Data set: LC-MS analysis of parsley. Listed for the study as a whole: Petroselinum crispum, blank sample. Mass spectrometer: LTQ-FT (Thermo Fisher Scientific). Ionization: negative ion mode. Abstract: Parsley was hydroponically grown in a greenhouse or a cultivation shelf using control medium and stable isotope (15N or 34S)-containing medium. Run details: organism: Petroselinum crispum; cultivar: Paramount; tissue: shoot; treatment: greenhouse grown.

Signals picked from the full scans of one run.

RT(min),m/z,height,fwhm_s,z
9.48,274.9568,6.4e4,14,-
9.59,472.9252,1.8e4,46,1
9.70,274.9568,9.4e4,22,-
9.70,649.9942,1.8e4,10,-
9.72,614.9003,3.8e4,36,-
9.72,616.8972,2.3e4,44,1
9.72,586.9056,2.2e4,46,-
9.72,581.5739,2.0e4,18,-
9.72,526.1867,1.9e4,11,-
9.75,602.8831,5.0e4,45,1
9.75,745.8587,2.5e4,45,-
9.75,615.9013,2.5e4,41,-
9.75,581.5929,1.8e4,15,-
9.78,503.9183,3.4e4,41,-
9.78,746.8551,2.4e4,41,1
9.78,990.7960,1.8e4,28,-
9.78,488.9028,1.7e4,43,1
9.82,632.8748,3.9e4,43,1
9.82,732.8404,2.2e4,34,-
9.85,273.9601,8.7e4,43,-
9.85,630.8777,8.0e4,45,-
9.85,744.8576,3.6e4,44,-
9.85,581.5828,2.2e4,14,-
9.85,526.2016,2.0e4,13,-
9.85,650.0072,2.0e4,26,-
9.88,620.8574,2.5e4,47,1
9.88,874.8159,2.3e4,37,-
9.88,504.9152,1.9e4,39,-
9.92,760.8354,6.6e4,43,1
9.92,520.8927,1.8e4,47,-
9.95,631.8787,4.1e4,45,-
9.95,876.8143,2.7e4,39,-
9.95,875.8166,2.7e4,39,-
9.95,1005.7750,1.9e4,27,1
9.98,646.8552,8.9e4,40,1
9.98,618.8604,7.2e4,43,1
9.98,776.8126,6.8e4,27,1
9.98,890.7936,3.1e4,30,1
10.02,662.8326,7.0e4,26,1
10.02,304.9143,6.3e4,24,-
10.02,792.7905,4.0e4,20,1
10.02,434.8724,3.5e4,22,-
10.02,678.8105,2.7e4,26,1
10.02,763.8337,2.3e4,34,-
10.02,906.7711,2.1e4,20,1
10.06,634.8380,2.7e4,28,-
10.06,581.5662,2.2e4,16,-
10.06,526.1804,2.0e4,12,-
10.06,649.9836,2.0e4,14,-
10.06,419.8950,1.8e4,22,1
10.09,564.8304,1.7e4,20,-
10.70,532.7929,4.8e4,20,1
10.70,702.7125,2.6e4,20,1
10.79,1052.5344,8.3e4,15,1
10.79,784.6759,5.6e4,17,1
10.79,616.7541,5.6e4,20,-
10.79,868.6376,5.6e4,17,1
10.79,843.6290,4.9e4,12,1
10.79,954.5970,3.7e4,15,1
10.79,212.9213,3.2e4,17,-
10.79,804.6460,3.1e4,17,-
10.79,842.6312,2.9e4,15,-
10.79,1056.5314,2.8e4,12,-
10.79,618.7520,2.8e4,17,-
10.79,835.6431,2.6e4,12,1
10.79,364.8699,2.4e4,20,-
10.79,793.6622,2.3e4,15,1
10.79,1011.5529,2.3e4,10,1
10.79,1120.5216,2.2e4,12,1
10.79,719.6900,2.2e4,10,-
10.79,919.6040,2.1e4,12,1
10.79,709.7012,2.1e4,12,1
10.79,751.6816,2.0e4,12,1
10.79,1003.5653,1.9e4,12,-
10.79,792.6635,1.9e4,15,-
10.79,552.7632,1.8e4,17,-
10.79,926.5930,1.8e4,10,-
10.79,834.6434,1.8e4,12,-
10.83,700.7148,6.1e4,20,-
10.83,1138.4939,5.9e4,12,1
10.83,1136.4963,5.1e4,12,1
10.83,952.5987,4.6e4,17,-
10.83,675.7075,4.5e4,15,1
10.83,759.6686,4.1e4,15,1
10.83,1222.4556,3.9e4,12,1
10.83,1036.5601,3.9e4,15,1
10.83,927.5914,3.8e4,10,1
10.83,972.5691,3.8e4,15,-
10.83,758.6694,3.6e4,15,-
10.83,888.6066,3.6e4,17,1
10.83,674.7085,3.4e4,12,-
10.83,720.6848,3.2e4,17,1
10.83,448.8314,3.0e4,20,-
10.83,636.7241,2.7e4,17,-
10.83,212.9207,2.7e4,28,-
10.83,1220.4569,2.6e4,10,1
10.83,877.6235,2.6e4,12,1
10.83,961.5843,2.4e4,12,1
10.83,1306.4165,2.3e4,10,1
10.83,1004.5645,2.1e4,17,-
